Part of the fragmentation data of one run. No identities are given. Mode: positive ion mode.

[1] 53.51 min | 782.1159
peak_mz | Abund
86.0740 | 4
88.0800 | 27
124.8730 | 3
184.0810 | 100
184.9840 | 20
468.6860 | 5
476.9730 | 4
511.7390 | 6
526.8361 | 5
552.9780 | 4
553.9510 | 15
585.9320 | 15
669.2801 | 3
723.6191 | 3

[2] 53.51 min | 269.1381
peak_mz | Abund
55.9081 | 10
56.9660 | 62
58.9050 | 12
68.9320 | 10
88.0130 | 10
99.0181 | 100
100.0380 | 67
108.9830 | 9
158.0850 | 28
186.0201 | 7
215.8721 | 9
228.0550 | 16
242.1500 | 8
251.9161 | 7

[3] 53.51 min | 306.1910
peak_mz | Abund
54.9280 | 6
57.0500 | 8
66.8890 | 5
73.0730 | 18
88.0770 | 55
97.1290 | 6
99.0421 | 100
111.0910 | 11
112.9460 | 5
169.0750 | 8
224.0210 | 4
228.8571 | 8
264.0720 | 10
287.9680 | 4

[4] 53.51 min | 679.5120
peak_mz | Abund
95.0160 | 12
220.9820 | 10
248.0291 | 14
355.0831 | 14
374.9410 | 11
435.2231 | 24
511.2540 | 26
511.6170 | 11
555.9610 | 12
601.4000 | 20
633.4320 | 21
643.6190 | 22
661.4520 | 100
662.4140 | 16

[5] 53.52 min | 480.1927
peak_mz | Abund
88.1200 | 56
141.8941 | 56
168.0791 | 40
223.1090 | 75
224.9170 | 100
225.8271 | 45
226.8421 | 58
241.2120 | 67
242.8620 | 43
297.9950 | 46
299.2461 | 43
353.7231 | 69
356.9680 | 44
371.3091 | 42

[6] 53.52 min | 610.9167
peak_mz | Abund
73.0450 | 12
239.0300 | 11
285.0580 | 33
285.8371 | 11
299.9871 | 15
344.8450 | 14
354.8430 | 16
355.2650 | 49
356.0890 | 100
399.9841 | 9
426.9190 | 13
468.8050 | 11
510.9230 | 16
514.8200 | 10

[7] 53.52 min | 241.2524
peak_mz | Abund
54.9481 | 64
56.9751 | 75
69.0380 | 32
70.9250 | 55
80.9390 | 42
83.0380 | 69
95.1060 | 27
96.9800 | 64
102.0411 | 100
105.1250 | 45
109.1270 | 38
121.1210 | 34
185.0851 | 35
223.1561 | 96

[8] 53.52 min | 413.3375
peak_mz | Abund
56.9450 | 7
71.0590 | 13
85.0571 | 14
88.0830 | 8
100.9490 | 14
102.1220 | 100
111.0600 | 18
129.0560 | 15
148.9521 | 6
188.9941 | 9
301.1831 | 9
357.8310 | 6
358.1850 | 6
395.3421 | 8

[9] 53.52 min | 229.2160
peak_mz | Abund
55.0031 | 12
69.0461 | 23
71.0041 | 4
72.9700 | 4
83.0850 | 6
88.0600 | 10
95.0520 | 7
97.1250 | 5
99.1210 | 4
100.0370 | 100
104.9040 | 5
114.0800 | 14
115.0990 | 11
151.0640 | 12

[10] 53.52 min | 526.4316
peak_mz | Abund
57.0111 | 10
89.0300 | 26
100.1221 | 41
102.0801 | 46
104.9061 | 9
133.0460 | 100
185.1781 | 10
326.9810 | 19
327.3210 | 19
375.7010 | 21
446.0160 | 9
476.2770 | 16
508.4810 | 10
509.2680 | 9

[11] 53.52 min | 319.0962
peak_mz | Abund
56.9491 | 6
74.9730 | 9
95.1281 | 6
99.0410 | 100
121.0241 | 37
133.0550 | 5
148.9480 | 9
150.9810 | 6
189.1770 | 5
201.0161 | 4
225.0700 | 17
231.0870 | 7
276.9971 | 6
301.1640 | 9

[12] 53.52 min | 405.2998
peak_mz | Abund
56.9580 | 30
71.0411 | 34
91.0270 | 19
102.0760 | 26
148.9741 | 100
221.0450 | 21
226.9140 | 52
227.8761 | 31
240.1541 | 51
241.1670 | 22
242.0641 | 28
296.1190 | 35
298.0290 | 28
363.0940 | 21

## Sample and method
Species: Homo sapiens
MS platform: Orbitrap Eclipse
Preparation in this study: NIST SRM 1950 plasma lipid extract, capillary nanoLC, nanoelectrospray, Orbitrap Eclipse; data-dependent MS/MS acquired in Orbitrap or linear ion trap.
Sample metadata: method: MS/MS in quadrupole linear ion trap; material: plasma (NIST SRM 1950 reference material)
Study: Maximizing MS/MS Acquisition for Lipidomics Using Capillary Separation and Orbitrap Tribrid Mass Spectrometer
